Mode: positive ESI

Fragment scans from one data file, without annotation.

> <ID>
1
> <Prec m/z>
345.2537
|ProductMz|relative abundance|
|-----|-----|
|87.061|5.4|
|91.055|6.5|
|93.070|15.0|
|102.073|9.5|
|108.080|5.5|
|116.107|15.8|
|117.073|40.3|
|118.072|10.7|
|128.032|5.4|
|129.073|10.8|
|130.105|18.4|
|143.087|6.0|
|145.104|73.4|
|146.106|8.9|
|147.066|100.0|
|147.117|8.6|
|148.068|7.2|
|149.062|10.1|
|157.102|4.8|
|163.060|9.3|
|190.107|12.7|
|219.122|34.2|
|220.123|6.0|

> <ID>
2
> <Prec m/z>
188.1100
|ProductMz|relative abundance|
|-----|-----|
|86.097|100.0|
|87.100|4.8|
|114.128|7.3|
|146.063|8.6|
|188.110|13.6|

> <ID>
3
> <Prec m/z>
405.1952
|ProductMz|relative abundance|
|-----|-----|
|85.101|5.9|
|89.042|5.7|
|95.086|10.0|
|103.057|6.3|
|117.036|10.4|
|129.036|10.9|
|129.073|6.4|
|144.120|18.2|
|147.065|22.7|
|149.044|10.7|
|169.067|10.7|
|189.076|5.8|
|191.090|16.9|
|217.107|100.0|
|218.107|17.7|
|219.086|25.7|
|219.105|7.2|
|231.123|9.3|
|247.119|8.3|
|271.118|7.0|
|281.125|8.2|
|305.142|6.3|
|309.096|6.7|
|345.136|6.5|
|345.199|6.1|
|361.166|33.6|
|361.232|5.6|
|362.169|10.4|

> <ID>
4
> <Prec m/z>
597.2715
|ProductMz|relative abundance|
|-----|-----|
|103.021|6.3|
|129.073|6.4|
|133.050|6.1|
|147.065|30.3|
|149.044|6.6|
|177.039|4.3|
|191.092|100.0|
|192.093|13.0|
|193.089|5.7|
|204.099|6.9|
|217.107|32.3|
|218.108|5.1|
|221.084|4.5|
|265.110|73.2|
|266.111|14.7|
|267.108|7.2|
|293.141|5.6|
|305.141|17.5|
|306.143|4.6|
|318.149|9.1|
|319.155|5.9|
|367.160|11.7|
|433.205|5.9|
|507.225|5.0|

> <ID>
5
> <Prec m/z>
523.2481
|ProductMz|relative abundance|
|-----|-----|
|87.056|21.8|
|100.021|10.5|
|103.057|9.3|
|116.053|14.8|
|117.037|8.2|
|129.066|17.9|
|133.068|7.3|
|147.065|46.0|
|149.044|6.6|
|173.086|11.5|
|174.094|7.0|
|189.075|5.9|
|201.104|15.2|
|202.112|10.0|
|205.107|13.7|
|217.108|8.7|
|246.132|10.8|
|269.131|16.3|
|319.157|9.0|
|441.162|100.0|
|442.162|36.2|
|443.160|17.5|
|456.185|41.3|
|457.192|54.8|
|458.191|21.0|
|459.190|10.2|
|485.224|9.8|
|523.248|12.6|

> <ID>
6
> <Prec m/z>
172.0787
|ProductMz|relative abundance|
|-----|-----|
|87.100|2.2|
|91.057|1.5|
|98.060|7.4|
|98.096|37.4|
|99.100|2.0|
|100.076|2.7|
|103.021|26.5|
|104.022|1.7|
|110.097|5.0|
|116.070|2.3|
|119.052|1.6|
|126.091|6.5|
|129.037|2.3|
|142.105|3.9|
|144.084|3.6|
|147.083|12.8|
|148.085|1.6|
|160.116|1.9|
|170.099|8.3|
|172.079|100.0|

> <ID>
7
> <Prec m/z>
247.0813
|ProductMz|relative abundance|
|-----|-----|
|101.023|8.9|
|147.066|21.9|
|173.063|100.0|
|174.065|9.0|
|247.081|16.1|

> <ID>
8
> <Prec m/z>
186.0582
|ProductMz|relative abundance|
|-----|-----|
|85.048|42.8|
|86.061|48.6|
|87.045|16.1|
|91.054|13.0|
|93.069|21.2|
|93.095|16.1|
|96.080|16.7|
|97.101|13.4|
|98.062|16.7|
|99.062|18.2|
|100.057|13.2|
|107.086|36.1|
|111.062|15.4|
|112.075|30.4|
|116.053|32.1|
|117.071|50.1|
|121.100|15.9|
|124.077|20.1|
|129.037|100.0|
|145.101|15.4|
|157.103|24.9|
|158.062|79.6|
|170.059|14.9|
|171.045|16.1|
|171.077|13.5|
|174.094|19.1|
|174.122|23.2|
|186.058|44.5|

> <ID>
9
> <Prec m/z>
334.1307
|ProductMz|relative abundance|
|-----|-----|
|100.058|23.4|
|101.065|7.7|
|117.036|60.1|
|119.088|8.5|
|130.032|22.5|
|133.050|9.9|
|146.063|29.2|
|147.066|43.1|
|148.068|8.6|
|160.078|39.9|
|161.082|12.6|
|174.095|28.9|
|202.071|52.2|
|203.074|10.2|
|204.087|9.9|
|205.107|46.2|
|218.102|100.0|
|219.105|17.4|
|220.101|9.4|
|232.118|85.9|
|233.119|16.4|
|233.144|11.8|
|234.115|11.0|
|278.123|10.9|
|292.121|10.3|
|306.136|29.7|
|307.138|8.6|
|334.131|45.4|

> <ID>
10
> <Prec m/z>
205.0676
|ProductMz|relative abundance|
|-----|-----|
|85.101|15.1|
|89.042|16.6|
|93.070|17.1|
|95.085|26.2|
|97.101|36.4|
|100.059|11.7|
|101.023|46.9|
|103.020|12.0|
|105.070|17.8|
|111.117|13.2|
|113.023|21.8|
|115.070|17.5|
|117.037|100.0|
|120.079|12.4|
|130.069|13.8|
|133.067|16.6|
|135.116|13.4|
|141.018|42.2|
|143.053|29.6|
|149.045|53.4|
|157.123|12.7|
|159.085|13.3|
|173.064|15.9|
|177.074|14.5|
|179.088|15.5|
|185.062|52.6|
|193.104|20.5|
|205.068|94.3|

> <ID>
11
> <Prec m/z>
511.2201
|ProductMz|relative abundance|
|-----|-----|
|91.057|10.1|
|103.058|23.7|
|117.036|31.6|
|117.072|9.9|
|133.014|15.3|
|147.066|100.0|
|148.066|15.3|
|149.045|24.4|
|157.068|17.1|
|189.076|35.6|
|191.091|22.2|
|205.107|24.7|
|217.107|40.8|
|221.084|10.2|
|257.102|15.0|
|292.133|51.8|
|293.137|12.7|
|303.163|9.8|
|305.143|13.4|
|307.157|13.6|
|319.157|17.6|
|331.121|9.7|
|333.134|10.2|
|347.152|31.2|
|348.153|10.1|
|421.170|19.3|
|437.202|15.9|
|511.220|27.9|
